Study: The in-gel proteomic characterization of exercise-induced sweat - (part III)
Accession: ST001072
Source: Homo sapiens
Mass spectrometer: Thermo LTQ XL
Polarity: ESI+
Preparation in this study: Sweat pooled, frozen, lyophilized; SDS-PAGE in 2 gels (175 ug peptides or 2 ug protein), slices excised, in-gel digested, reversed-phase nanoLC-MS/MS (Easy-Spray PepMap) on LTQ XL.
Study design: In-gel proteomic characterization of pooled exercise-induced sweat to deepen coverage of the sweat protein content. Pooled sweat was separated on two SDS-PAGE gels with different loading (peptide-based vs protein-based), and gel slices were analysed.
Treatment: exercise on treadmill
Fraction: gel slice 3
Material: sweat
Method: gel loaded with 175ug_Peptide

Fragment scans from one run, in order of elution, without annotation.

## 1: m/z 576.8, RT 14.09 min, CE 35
576.8:16 559.8:7 558.8:100 557.9:8 557.0:6 556.0:6 540.9:4 538.8:6 532.0:6 530.8:4 500.8:4 488.2:5 482.7:37 480.9:7 462.9:18 462.2:11 440.9:18 439.7:4

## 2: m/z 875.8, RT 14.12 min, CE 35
876.1:9 875.4:11 858.7:7 857.7:100 856.7:54 839.7:10 838.8:10 829.6:7 813.4:7 812.3:10 781.8:27 780.9:16 779.8:8 778.7:10 761.7:75 760.7:59 739.8:43 738.6:42

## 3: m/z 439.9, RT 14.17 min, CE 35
439.5:19 422.9:17 421.9:100 420.9:64 409.7:3 404.0:7 403.0:5 395.9:4 393.5:4 345.9:8 345.0:16 343.8:8 325.9:29 325.0:4 320.6:3 303.0:17 280.8:3 159.0:4

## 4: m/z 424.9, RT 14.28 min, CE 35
425.0:9 407.9:8 406.9:80 406.0:21 404.7:10 396.6:5 388.0:6 383.9:4 382.2:5 360.0:3 348.8:4 341.6:6 335.8:3 331.0:40 330.0:8 310.7:8 288.9:9 159.0:100

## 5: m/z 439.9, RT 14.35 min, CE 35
439.9:12 422.8:12 421.9:100 421.1:70 420.4:15 411.1:3 404.0:5 403.1:4 394.9:4 376.4:7 347.0:4 346.0:19 344.8:26 343.8:4 326.0:16 325.3:4 304.1:5 303.0:16

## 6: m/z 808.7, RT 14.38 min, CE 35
808.7:13 791.6:7 790.7:100 789.7:51 772.6:10 762.9:8 732.1:5 727.6:4 714.8:30 714.1:16 712.8:13 711.7:11 694.9:49 693.7:48 676.4:4 672.7:37 671.8:27 536.9:5

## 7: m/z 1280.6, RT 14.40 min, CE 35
1262.3:31 1261.5:26 1217.6:19 1210.9:9 1194.4:8 1185.9:22 1183.8:9 1166.6:61 1165.8:69 1165.1:14 1162.5:13 1144.6:100 1143.5:94 1071.8:7 1026.4:11 1008.8:14 1007.5:8 871.4:9

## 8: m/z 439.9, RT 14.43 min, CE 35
439.8:17 422.8:16 421.9:100 420.9:81 411.0:4 409.9:8 403.9:10 396.0:12 392.9:5 346.8:5 345.8:21 344.9:24 343.7:4 325.9:29 325.0:5 303.9:5 302.8:10 296.0:4

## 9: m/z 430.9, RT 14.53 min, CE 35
430.9:8 413.5:3 412.8:39 412.0:8 386.1:2 358.7:3 343.1:6 341.9:4 341.0:4 336.9:83 336.1:5 335.0:3 316.9:5 294.8:27 159.0:100

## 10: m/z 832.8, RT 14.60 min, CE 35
832.5:9 815.6:9 814.8:42 814.0:17 812.3:3 796.6:7 786.9:3 786.2:4 756.5:3 738.8:21 738.1:8 736.4:7 718.8:28 718.0:11 696.7:100 695.8:14 560.8:10 431.0:5

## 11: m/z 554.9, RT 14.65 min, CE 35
554.5:14 537.8:9 536.8:100 536.1:27 534.8:10 518.9:12 516.0:4 511.1:3 478.9:3 478.3:4 460.8:62 459.1:7 458.3:4 457.4:3 441.1:10 440.5:11 419.0:14 418.0:5

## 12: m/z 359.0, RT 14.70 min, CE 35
358.8:12 342.8:3 341.1:100 340.4:13 338.9:6 314.8:5 278.8:3 270.2:4 269.0:3 264.9:5 222.9:5

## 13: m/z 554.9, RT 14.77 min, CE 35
554.9:15 537.7:10 536.7:100 535.7:23 534.5:9 518.9:7 516.8:8 511.0:6 509.0:4 481.9:5 480.0:4 478.0:5 465.0:4 461.8:4 460.7:48 440.8:12 440.0:5 418.9:16

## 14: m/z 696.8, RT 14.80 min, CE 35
696.6:5 679.8:5 678.7:27 677.0:4 660.9:3 660.3:3 651.0:4 611.2:2 602.9:35 601.9:4 582.9:12 581.9:3 578.8:2 578.1:2 560.8:100

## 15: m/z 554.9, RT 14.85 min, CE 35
554.6:16 537.9:20 536.8:100 536.0:36 534.8:4 521.8:4 518.8:10 516.9:4 511.0:6 491.9:4 478.1:8 460.9:29 459.8:6 441.0:17 440.1:10 425.1:3 419.0:11 366.9:4

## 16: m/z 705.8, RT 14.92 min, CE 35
706.1:10 688.9:21 687.8:100 687.0:52 686.1:23 669.8:16 662.7:9 641.9:9 629.5:8 620.8:17 619.8:6 611.7:69 610.8:15 609.6:15 591.8:33 591.0:29 569.8:51 568.9:12

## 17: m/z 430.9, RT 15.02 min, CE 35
430.9:6 412.8:47 412.2:16 394.8:2 343.1:4 342.1:12 341.2:6 336.9:100 317.0:4 294.9:25 294.2:4 158.9:99

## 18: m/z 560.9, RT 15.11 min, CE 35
560.8:18 543.8:23 542.8:100 541.9:22 540.8:5 524.9:5 519.6:4 516.4:4 501.4:3 484.9:3 483.0:3 467.8:3 466.8:63 466.1:15 446.9:9 424.9:19 423.9:5 159.0:3

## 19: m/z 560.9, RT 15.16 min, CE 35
560.6:18 543.7:13 542.8:100 542.0:21 541.0:13 525.2:5 524.5:15 519.5:6 516.2:5 514.9:6 502.9:6 484.7:5 467.7:6 466.7:67 447.0:16 446.1:8 424.9:26 159.0:9

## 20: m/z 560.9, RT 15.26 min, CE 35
560.8:11 543.8:11 542.8:100 541.7:15 540.6:3 524.8:7 524.0:4 517.1:6 516.1:3 484.5:7 480.9:3 467.8:3 466.8:43 465.9:7 464.3:2 446.6:13 424.9:17 159.0:6

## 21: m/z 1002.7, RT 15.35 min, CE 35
984.5:63 983.7:44 982.4:17 976.5:15 966.3:15 965.5:18 955.6:13 942.2:9 908.7:37 907.6:10 906.5:28 888.6:100 887.6:62 869.9:9 866.8:62 865.9:74 864.7:21 794.8:10

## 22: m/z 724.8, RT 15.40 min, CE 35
724.8:7 708.2:5 707.6:8 706.6:100 705.5:19 702.5:7 688.6:19 686.8:6 680.6:8 678.5:9 661.6:9 631.6:5 630.9:50 630.2:8 628.3:7 610.9:46 610.1:26 588.8:45

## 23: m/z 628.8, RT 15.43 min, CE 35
628.7:13 619.2:8 611.8:10 610.8:100 609.8:61 609.2:13 592.9:21 584.0:14 582.8:15 552.5:9 534.9:56 533.9:17 514.8:40 514.1:14 513.4:10 493.0:11 492.2:22 424.9:16

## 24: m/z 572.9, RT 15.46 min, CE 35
572.9:10 555.9:16 554.8:100 552.9:4 536.8:6 534.9:3 531.8:2 528.0:2 487.9:2 479.8:3 479.0:9 478.4:13 476.4:3 458.9:18 458.1:6 445.3:8 436.9:24 436.0:3

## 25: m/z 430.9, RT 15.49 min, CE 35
430.8:10 413.9:5 412.9:58 411.9:17 410.6:3 400.2:3 394.9:2 389.4:2 387.0:2 384.9:3 343.1:8 342.1:10 341.1:5 336.9:100 335.2:2 317.0:4 294.9:26 158.9:90

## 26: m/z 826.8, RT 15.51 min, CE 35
826.6:8 809.9:9 808.8:76 808.2:39 806.8:16 790.9:10 790.2:7 782.9:7 780.9:6 763.5:11 732.5:55 730.9:10 712.8:63 711.9:26 690.8:100 690.0:27 560.9:8 545.0:7

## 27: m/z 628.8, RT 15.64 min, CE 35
628.6:28 610.7:100 609.6:77 608.4:9 593.0:17 592.1:7 591.4:6 590.3:7 569.1:9 542.9:7 534.8:67 533.8:15 532.5:8 514.9:50 513.7:21 492.9:15 491.7:13 424.9:24

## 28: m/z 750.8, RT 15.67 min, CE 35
750.8:24 733.8:12 732.7:100 731.9:56 730.5:13 715.1:9 714.2:12 713.2:13 687.8:15 674.3:10 656.8:44 655.7:33 654.7:11 653.8:17 636.9:44 635.8:52 615.0:39 613.8:45

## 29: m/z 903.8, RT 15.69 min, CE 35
903.5:14 886.6:15 885.7:100 884.7:23 867.8:15 866.9:9 859.4:10 857.8:9 856.7:8 850.1:11 809.7:20 808.9:12 807.6:18 789.7:62 789.1:25 788.3:16 767.8:39 767.1:24

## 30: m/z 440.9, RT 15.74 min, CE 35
440.7:14 423.8:19 422.9:100 422.1:90 421.2:9 414.3:4 410.2:5 404.8:4 399.9:7 396.0:5 346.9:14 346.1:14 327.0:8 325.8:10 307.2:5 303.8:7 247.2:5 158.9:20

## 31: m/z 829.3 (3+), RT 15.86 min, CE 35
829.4:6 811.7:66 810.8:100 810.1:15 793.8:9 792.9:17 784.8:7 752.7:8 735.8:23 734.8:20 732.8:5 715.8:10 714.8:62 714.2:5 693.6:13 692.7:22 598.2:6 589.4:19

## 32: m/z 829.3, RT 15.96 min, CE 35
829.6:12 812.6:10 811.7:47 810.7:100 808.7:7 793.7:7 792.7:16 784.8:6 782.8:6 751.4:6 735.8:11 734.9:23 733.7:10 715.7:10 714.7:36 693.8:9 692.6:31 589.5:13

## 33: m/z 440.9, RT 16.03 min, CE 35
440.8:21 424.0:13 422.9:100 421.9:80 420.5:7 414.3:6 410.3:7 404.9:9 396.7:7 395.7:3 394.5:4 379.5:4 360.8:6 346.9:16 346.0:9 327.0:5 325.8:8 158.9:31

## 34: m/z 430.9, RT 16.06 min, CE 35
430.9:10 421.6:5 413.9:3 412.9:82 412.0:19 410.9:5 387.1:4 386.0:5 374.9:4 343.1:6 342.2:9 341.5:11 336.9:100 336.2:13 316.9:6 316.2:4 294.9:31 159.0:75

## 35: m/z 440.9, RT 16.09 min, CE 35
440.7:17 423.9:11 422.9:100 422.2:75 421.4:26 416.9:4 413.5:4 404.9:4 403.9:6 397.1:5 395.8:7 395.0:4 380.9:4 346.9:15 346.2:5 326.9:13 325.9:10 159.0:24

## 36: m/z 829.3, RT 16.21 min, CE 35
812.6:7 811.7:29 810.7:100 808.8:8 793.7:4 792.8:4 735.5:19 734.6:13 733.3:4 732.4:11 715.8:10 714.8:36 714.2:6 693.5:8 692.5:21 589.4:18 483.2:5 232.2:6

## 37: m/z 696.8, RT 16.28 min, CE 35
696.7:14 679.7:5 678.8:76 678.1:24 676.8:6 660.6:21 659.2:6 652.5:5 634.4:3 621.0:4 620.3:8 602.8:60 600.9:5 599.8:4 582.8:20 582.1:8 561.0:100 560.3:27

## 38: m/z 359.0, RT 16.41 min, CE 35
358.9:10 341.8:10 340.8:100 338.8:5 331.1:3 323.2:3 315.0:7 278.8:4 271.1:2 269.3:4 265.0:8

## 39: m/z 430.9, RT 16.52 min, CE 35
430.8:15 421.6:7 414.0:9 412.8:94 412.0:20 410.8:4 402.1:5 394.4:4 387.1:4 386.3:5 385.4:4 343.1:10 342.0:23 340.9:5 336.8:100 316.8:7 294.9:22 159.0:74

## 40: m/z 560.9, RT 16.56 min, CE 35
560.9:11 552.5:4 543.9:14 542.8:100 542.0:25 540.7:6 533.2:5 530.2:4 524.9:5 516.9:6 515.0:7 514.0:5 484.7:7 466.7:58 446.9:11 441.3:5 435.1:4 425.0:9

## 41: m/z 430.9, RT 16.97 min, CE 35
430.8:5 422.4:5 413.9:12 412.9:93 412.2:32 410.7:6 395.1:5 389.9:6 386.9:8 343.0:13 342.0:21 340.9:9 336.9:100 336.0:8 317.1:8 316.5:5 295.0:21 159.0:59

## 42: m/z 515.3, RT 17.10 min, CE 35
498.4:62 497.7:58 496.8:100 481.3:39 480.2:29 479.0:14 471.0:12 421.8:27 420.9:39 385.3:10 341.2:13 274.3:11 271.1:11 257.3:32 256.6:11 242.1:20 224.9:11 175.2:37

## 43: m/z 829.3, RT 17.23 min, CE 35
812.4:70 811.4:100 810.6:86 792.9:11 734.8:25 716.0:15 714.7:43 693.6:10 692.5:17 598.3:17 589.4:93 580.4:15 572.2:37 554.8:12 546.2:11 483.0:15 355.0:14 232.2:28

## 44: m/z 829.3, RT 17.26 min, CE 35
812.5:66 811.7:90 810.8:100 794.3:15 792.6:16 735.6:24 734.6:24 714.7:48 692.7:11 598.3:12 589.3:98 581.2:17 572.3:35 563.2:13 483.4:11 355.2:11 323.0:12 232.2:21

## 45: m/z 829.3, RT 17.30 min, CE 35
812.4:74 811.4:100 810.6:56 810.0:10 794.4:11 793.2:9 792.5:10 735.8:9 734.9:15 714.9:29 692.8:15 598.4:9 589.4:100 581.2:11 572.4:24 483.3:12 380.2:13 232.2:25

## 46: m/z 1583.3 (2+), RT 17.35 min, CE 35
1583.1:9 1565.8:100 1560.8:64 1558.9:47 1547.6:15 1546.9:26 1458.5:26 1446.7:58 1354.6:45 1258.9:20 1132.7:11 536.3:11 497.4:12

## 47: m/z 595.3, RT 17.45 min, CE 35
585.7:6 578.7:5 577.7:53 576.8:100 575.5:16 574.8:8 559.5:11 558.8:12 556.9:5 535.5:5 501.9:21 500.7:18 497.3:5 481.9:8 480.8:19 458.8:11 399.2:7 353.2:47

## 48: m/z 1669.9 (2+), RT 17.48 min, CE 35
1650.9:22 1649.3:64 1647.5:29 1638.7:100 1633.9:13 1625.7:9 1613.3:8 1609.8:11 1555.1:43 1533.7:7 1507.9:7 1481.7:20 1470.4:12 960.4:7

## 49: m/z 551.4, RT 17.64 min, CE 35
542.4:6 541.5:5 533.5:100 532.7:71 531.0:4 515.0:16 509.1:11 507.0:4 457.7:5 456.8:19 436.9:14 424.9:8 423.4:29 422.8:5 415.0:7 405.2:16 387.2:6 260.3:6

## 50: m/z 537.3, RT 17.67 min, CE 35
527.7:4 520.7:4 519.4:100 518.8:27 516.8:3 501.9:3 500.7:4 493.6:2 478.4:3 477.4:40 476.8:9 443.8:4 442.8:7 422.8:3 406.3:2 381.3:19 282.2:2

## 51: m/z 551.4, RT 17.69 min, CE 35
541.4:10 534.9:8 533.7:97 532.9:100 532.3:30 530.8:13 515.8:8 514.8:9 509.3:12 507.9:7 457.8:20 456.8:23 436.9:15 423.2:37 414.9:7 405.3:13 387.2:14 260.2:7

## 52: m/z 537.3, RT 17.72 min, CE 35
519.4:100 518.6:15 478.2:2 477.3:41 443.9:3 442.9:8 422.8:2 381.3:18

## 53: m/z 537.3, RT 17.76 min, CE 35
519.4:100 518.8:27 500.9:3 493.1:4 477.4:42 476.7:9 443.8:3 442.9:7 423.0:2 381.2:20

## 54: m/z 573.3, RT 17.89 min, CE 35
573.2:3 563.4:4 555.9:26 555.0:37 554.3:6 553.0:4 543.2:4 537.2:3 531.4:4 513.3:4 497.5:3 496.2:3 479.8:7 478.9:9 458.9:7 445.2:100 436.8:4 332.3:5

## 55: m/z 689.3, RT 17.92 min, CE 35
672.6:8 671.6:28 670.8:45 669.8:7 661.6:3 658.6:5 652.8:12 632.1:5 629.3:31 628.4:5 623.0:4 595.6:7 594.7:9 592.3:4 575.2:100 574.6:14 553.2:8 515.3:6

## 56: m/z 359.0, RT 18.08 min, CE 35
358.8:9 356.9:3 350.0:3 342.6:2 341.8:13 340.9:100 340.2:12 338.9:3 331.0:5 329.1:2 327.0:2 323.0:3 316.1:3 314.9:4 269.9:5 268.9:4 264.9:6

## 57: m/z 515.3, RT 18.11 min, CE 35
498.4:100 497.7:50 496.9:33 481.3:70 480.3:46 473.2:8 420.8:10 385.4:14 368.3:13 367.2:11 341.1:21 274.2:17 257.2:81 242.1:46 225.2:13 214.2:9 175.1:50 158.1:11

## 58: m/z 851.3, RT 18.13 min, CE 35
837.4:2 834.5:8 833.4:100 832.7:31 831.3:3 815.7:3 815.0:13 807.1:3 804.4:3 791.5:6 773.3:3 757.7:4 756.8:4 736.8:18 714.9:5 695.3:26 677.4:12 620.2:7

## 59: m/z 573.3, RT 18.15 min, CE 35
573.5:5 563.6:4 556.5:4 555.8:21 554.9:46 544.9:3 543.1:2 537.8:2 536.7:5 531.2:3 529.0:5 513.3:5 479.8:6 478.7:7 459.0:11 445.3:100 436.9:4 332.3:4

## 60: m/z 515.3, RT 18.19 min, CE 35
498.4:100 497.6:40 496.8:31 481.3:68 480.3:50 420.5:9 385.3:12 368.3:10 367.1:13 341.1:20 274.2:21 271.2:10 257.1:71 242.0:45 225.0:17 214.2:8 175.2:55 158.1:10

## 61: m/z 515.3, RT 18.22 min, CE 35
498.3:100 497.2:44 496.4:8 481.3:52 480.4:41 463.2:6 402.2:7 385.3:9 368.3:8 367.2:11 341.1:17 274.3:13 271.2:7 257.2:51 242.1:37 225.1:10 175.1:45 158.1:8

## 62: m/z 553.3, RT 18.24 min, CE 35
543.3:5 536.4:29 535.8:24 535.1:40 534.4:37 533.0:4 518.2:16 516.9:4 511.2:6 493.3:100 459.8:5 458.8:9 439.0:5 438.3:14 424.3:8 423.5:4 422.3:20 421.7:4

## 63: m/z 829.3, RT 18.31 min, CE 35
812.4:87 811.4:86 810.7:36 809.2:11 794.3:10 787.3:12 769.2:8 714.7:32 598.1:14 589.3:100 581.2:13 572.4:36 483.1:8 475.4:9 466.2:9 380.2:10 355.1:10 232.2:31

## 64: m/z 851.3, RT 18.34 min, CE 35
838.7:3 833.3:100 832.2:9 815.4:11 814.7:8 805.9:3 791.2:7 790.1:3 773.4:3 758.0:3 756.8:4 754.6:3 737.6:5 736.6:12 714.7:3 695.3:24 677.3:10 620.3:4

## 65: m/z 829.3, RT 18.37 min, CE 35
812.4:73 811.4:84 810.7:50 794.3:10 792.9:10 735.7:9 734.6:12 714.7:28 598.3:14 589.3:100 581.4:14 580.4:13 572.2:41 483.3:9 465.6:9 380.3:11 355.0:12 232.2:24

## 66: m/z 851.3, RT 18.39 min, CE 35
833.3:100 832.5:14 830.5:3 816.4:3 815.3:11 814.6:4 809.0:3 791.4:9 790.3:4 757.7:4 756.6:6 737.5:5 736.7:12 715.1:3 714.3:3 695.3:24 677.3:12 620.3:8

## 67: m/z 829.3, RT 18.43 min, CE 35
812.4:69 811.2:100 810.2:8 734.6:15 714.8:15 598.3:9 589.3:82 581.2:12 572.4:22 564.3:7 554.6:7 483.2:7 475.4:6 466.2:6 448.1:9 380.2:10 372.3:6 232.1:18

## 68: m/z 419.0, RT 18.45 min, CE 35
409.7:8 403.0:11 401.9:14 401.0:100 400.2:29 399.1:5 398.4:3 389.3:4 383.1:7 381.7:4 374.9:10 329.0:7 325.8:4 325.0:28 324.3:6 307.1:3 305.0:8 304.2:4

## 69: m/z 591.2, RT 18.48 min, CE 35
591.6:3 581.7:7 573.8:23 572.9:48 572.3:11 569.5:4 554.9:7 549.4:4 548.7:4 547.3:11 546.1:12 531.2:100 530.1:8 497.8:6 496.8:17 476.9:7 463.1:4 462.4:3

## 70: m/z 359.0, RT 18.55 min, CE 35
358.8:14 341.9:13 340.8:100 339.0:5 331.1:2 327.0:3 323.9:2 323.0:5 318.0:4 315.2:3 314.3:4 303.1:2 279.1:2 264.9:9

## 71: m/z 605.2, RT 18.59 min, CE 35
596.2:8 595.3:8 588.0:12 586.9:100 585.2:8 569.2:29 568.3:27 561.2:9 560.3:6 545.1:19 544.1:40 511.7:6 511.0:10 510.4:6 509.2:9 508.2:19 490.9:14 459.0:9

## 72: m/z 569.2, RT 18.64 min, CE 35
559.8:6 552.0:9 551.1:52 550.3:13 549.1:3 540.8:3 532.7:5 530.7:4 525.1:5 511.8:3 509.3:100 508.7:27 476.0:6 474.8:8 472.9:4 455.8:3 454.9:8 328.0:4

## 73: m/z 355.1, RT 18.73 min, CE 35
354.8:9 339.1:3 338.0:10 337.0:54 336.4:17 328.0:3 327.0:3 325.1:3 319.1:3 316.8:2 311.1:3 309.3:2 297.1:3 285.0:12 267.0:100 261.0:6 241.1:6 240.4:3

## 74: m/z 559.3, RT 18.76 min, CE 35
549.9:3 542.0:11 541.3:13 540.6:17 539.1:3 524.4:3 517.4:10 500.2:3 499.2:100 482.3:2 479.3:7 465.7:4 464.8:5 444.9:2 440.2:14 428.4:3 219.1:3
